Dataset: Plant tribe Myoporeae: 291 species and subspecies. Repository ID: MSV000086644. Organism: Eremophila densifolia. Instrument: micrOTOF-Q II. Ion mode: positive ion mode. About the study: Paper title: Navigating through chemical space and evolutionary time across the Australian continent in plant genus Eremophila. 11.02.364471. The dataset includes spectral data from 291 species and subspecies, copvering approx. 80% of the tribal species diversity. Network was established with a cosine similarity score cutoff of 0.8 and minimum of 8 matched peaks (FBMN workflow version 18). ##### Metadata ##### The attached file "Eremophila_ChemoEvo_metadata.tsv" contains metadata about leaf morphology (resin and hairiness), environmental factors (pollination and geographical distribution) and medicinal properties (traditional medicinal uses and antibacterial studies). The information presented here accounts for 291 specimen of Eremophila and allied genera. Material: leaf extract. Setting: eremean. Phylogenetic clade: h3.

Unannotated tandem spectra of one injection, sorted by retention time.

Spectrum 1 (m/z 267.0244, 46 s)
m/z 81.063; 5 | 84.960; 13 | 98.976; 100 | 104.107; 12 | 110.975; 8 | 116.985; 10 | 124.991; 14 | 131.017; 8 | 135.933; 6 | 155.001; 11 | 158.996; 16 | 161.010; 16 | 176.022; 6 | 179.021; 13 | 182.969; 6 | 198.952; 6 | 200.995; 6 | 221.033; 16.

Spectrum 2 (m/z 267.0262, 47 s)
m/z 98.975; 100 | 116.986; 8 | 124.992; 25 | 131.002; 8 | 143.001; 11 | 158.995; 14 | 161.013; 14 | 176.018; 6 | 179.021; 7 | 191.029; 5 | 221.034; 18 | 239.038; 6.

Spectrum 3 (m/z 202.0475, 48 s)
m/z 80.000; 17 | 89.005; 17 | 93.009; 7 | 98.013; 16 | 98.975; 100 | 101.005; 9 | 102.014; 16 | 107.017; 11 | 110.976; 18 | 111.020; 22 | 112.991; 12 | 120.026; 11 | 128.985; 10 | 129.032; 10 | 131.002; 7 | 141.032; 8 | 142.999; 9 | 158.991; 7.

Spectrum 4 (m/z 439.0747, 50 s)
m/z 179.020; 4 | 221.033; 52 | 222.034; 10 | 239.042; 25 | 257.007; 22 | 258.012; 5 | 259.005; 12 | 275.023; 7 | 277.014; 5 | 281.087; 6 | 283.116; 5 | 394.667; 4 | 403.111; 100 | 404.034; 5 | 404.112; 9.

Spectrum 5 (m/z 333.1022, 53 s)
m/z 69.032; 9 | 108.086; 9 | 136.079; 10 | 147.052; 9 | 152.073; 15 | 170.075; 10 | 171.058; 34 | 196.994; 10 | 200.048; 9 | 239.049; 8 | 266.091; 13 | 271.115; 100 | 272.118; 14 | 273.084; 30 | 281.054; 16 | 314.126; 9 | 315.131; 9 | 316.145; 9.

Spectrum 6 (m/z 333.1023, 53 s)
m/z 97.027; 17 | 108.078; 18 | 109.093; 12 | 152.076; 25 | 171.063; 46 | 172.062; 19 | 185.044; 14 | 191.020; 11 | 201.057; 11 | 203.054; 20 | 256.023; 12 | 266.085; 16 | 271.118; 100 | 272.128; 18 | 273.094; 49 | 281.076; 10 | 287.108; 16 | 315.124; 17.

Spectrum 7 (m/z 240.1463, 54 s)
m/z 67.054; 12 | 69.069; 22 | 81.079; 12 | 86.062; 71 | 87.044; 84 | 95.045; 12 | 95.085; 58 | 109.100; 100 | 110.110; 14 | 112.074; 46 | 119.085; 17 | 136.110; 10 | 137.102; 15 | 154.123; 78 | 166.120; 31 | 194.154; 16 | 204.132; 17 | 222.148; 28.

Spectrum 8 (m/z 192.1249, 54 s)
m/z 132.081; 14 | 133.087; 18 | 148.113; 100 | 149.120; 5.

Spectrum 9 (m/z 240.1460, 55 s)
m/z 67.054; 10 | 69.032; 17 | 69.071; 26 | 86.059; 57 | 87.044; 79 | 95.085; 59 | 109.101; 100 | 112.078; 29 | 119.086; 13 | 136.113; 14 | 137.099; 20 | 154.122; 56 | 166.126; 19 | 180.135; 8 | 194.154; 19 | 222.148; 28 | 223.147; 8 | 238.144; 8.

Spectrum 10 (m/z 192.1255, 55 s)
m/z 132.083; 14 | 133.090; 12 | 148.112; 100 | 149.113; 11.

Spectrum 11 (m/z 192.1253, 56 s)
m/z 132.080; 20 | 133.089; 22 | 148.111; 100 | 149.115; 17 | 162.124; 5.

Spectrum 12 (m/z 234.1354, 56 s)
m/z 87.043; 25 | 132.086; 5 | 133.086; 5 | 148.112; 100 | 149.115; 12.
